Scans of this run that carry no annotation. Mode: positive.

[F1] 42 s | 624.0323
622.028 100
558.015 5
540.006 17
477.987 7
475.993 5
455.986 3
415.973 4
413.976 4
393.966 5
351.957 3

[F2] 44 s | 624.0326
622.029 100
558.014 6
540.005 13
477.989 6
475.992 4
455.986 3
413.975 3
393.968 5

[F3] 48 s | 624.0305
624.029 4
622.029 100
558.016 7
540.005 16
477.988 8
475.993 5
413.977 4
393.970 4

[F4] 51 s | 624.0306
624.032 3
622.029 100
558.016 4
540.004 15
477.986 6
475.994 4
393.971 5

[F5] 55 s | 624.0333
622.029 100
558.015 5
540.004 12
477.988 8
475.990 5
455.985 4
413.975 3
393.970 5

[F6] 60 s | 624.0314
622.028 100
558.016 5
540.005 15
477.986 6
475.990 3
415.971 3
413.973 4
393.969 3

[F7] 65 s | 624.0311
624.032 4
622.029 100
558.015 7
540.004 14
477.987 8
475.993 4
455.984 3
393.970 4

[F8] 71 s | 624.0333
624.032 4
622.029 100
558.016 7
540.002 19
477.989 6
475.990 4
455.985 4
413.975 4
393.968 6
331.952 3

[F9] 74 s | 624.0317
624.035 4
622.029 100
558.015 5
540.005 19
477.988 6
475.993 4
455.986 4
413.977 4
393.970 5
351.960 3

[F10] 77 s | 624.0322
622.029 100
558.014 5
540.004 13
477.990 6
475.993 5
455.986 5
393.967 4

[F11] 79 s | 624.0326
624.029 4
622.029 100
558.015 6
540.005 14
477.990 8
475.993 5
455.986 3
393.968 5
331.952 3

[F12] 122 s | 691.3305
691.332 100
689.318 11
674.310 8
620.261 5
337.103 4
335.125 4
289.086 4
207.064 5
163.038 7
157.078 4

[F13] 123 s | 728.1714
429.067 4
378.085 13
377.083 100
359.069 5
215.051 7
164.042 4
163.038 48

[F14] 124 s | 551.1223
429.068 12
411.059 12
405.065 3
393.049 8
377.087 3
255.014 6
249.024 4
218.995 4
207.138 4
164.041 8
163.038 100
145.027 3
135.043 6

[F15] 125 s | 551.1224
429.068 21
412.064 5
411.055 14
405.064 6
393.047 6
374.068 5
273.024 5
255.016 5
208.139 6
207.135 12
189.132 5
164.040 19
163.038 100
145.029 16

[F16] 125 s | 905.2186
747.139 9
586.123 5
585.114 12
429.064 14
411.061 15
393.049 6
374.071 19
303.051 12
164.042 11
163.037 100

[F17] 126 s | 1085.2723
747.141 8
405.060 7
378.082 20
377.082 100
374.076 9
359.072 5
163.037 38
145.031 6

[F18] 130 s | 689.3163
689.316 100
672.296 9
671.305 6
620.266 4
603.070 4
561.185 4
409.181 6
333.183 4
325.119 5
303.141 5
163.039 5
112.111 6
110.097 5

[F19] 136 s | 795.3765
439.163 5
411.190 6
410.186 24
409.181 100
409.110 13
163.040 3

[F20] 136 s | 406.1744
323.115 45
247.053 48
229.118 41
219.016 38
207.136 100
207.065 51
203.053 36
175.041 44
163.042 57
135.042 37
123.083 72
107.086 54

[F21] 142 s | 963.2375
481.072 9
465.073 5
464.066 16
463.064 61
446.048 8
445.051 9
423.064 6
422.058 31
421.054 100
420.071 6
419.074 10
393.058 18

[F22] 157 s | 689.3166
689.317 98
663.327 13
662.325 45
661.321 100
644.296 6
643.307 5
590.248 7
573.230 5
369.138 7
355.113 4
293.184 5
222.113 8
145.031 4
112.111 4

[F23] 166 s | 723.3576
723.358 51
721.343 22
689.314 11
531.318 12
294.188 7
293.184 33
287.054 100
252.122 22
250.104 10
223.114 9
222.111 49
220.094 8
193.049 11
129.139 6

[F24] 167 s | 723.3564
723.359 21
721.345 22
704.331 7
703.331 11
689.316 5
531.313 8
529.299 6
293.185 22
287.053 100
253.126 10
252.120 37
250.108 6
222.112 34
220.097 6

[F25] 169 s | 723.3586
723.357 19
721.343 9
690.314 4
689.313 4
323.197 4
293.182 11
291.165 4
288.054 6
287.054 100
253.125 6
252.121 41
222.110 13
220.095 5
153.055 5

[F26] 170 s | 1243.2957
650.114 3
649.104 4
635.147 8
634.147 27
633.142 100
629.045 6
465.101 4
347.063 6
331.099 12
325.022 6
304.054 6
303.048 30
287.046 3
201.009 4

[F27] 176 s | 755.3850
755.385 100
753.366 20
721.348 8
720.330 8
561.327 15
324.196 11
323.194 46
293.184 50
253.124 16
252.121 89
223.114 8
222.111 50
193.049 13
153.054 12

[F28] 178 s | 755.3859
755.385 100
753.374 21
561.329 15
543.314 10
324.198 12
323.195 43
293.184 50
253.124 12
252.122 74
250.104 10
223.113 16
222.111 53
193.048 11
153.055 10

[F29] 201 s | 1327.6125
579.387 13
577.372 16
418.339 8
417.334 33
416.321 40
415.319 100
397.308 14
295.099 11
271.203 8
259.081 8
181.121 12
163.060 16
145.048 17
133.049 10

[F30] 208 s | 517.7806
418.357 4
417.355 24
416.352 100
295.101 4
273.220 4
255.210 9
241.070 3
163.060 14
161.132 3
145.050 17
133.050 5
127.040 6
115.040 7
97.030 6

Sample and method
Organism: Solanum lycopersicum
MS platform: maXis
Sample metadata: method: maXis QTOF, C18, positive mode; material: petiole
Study: 3D Nightshade MaXis
Tags: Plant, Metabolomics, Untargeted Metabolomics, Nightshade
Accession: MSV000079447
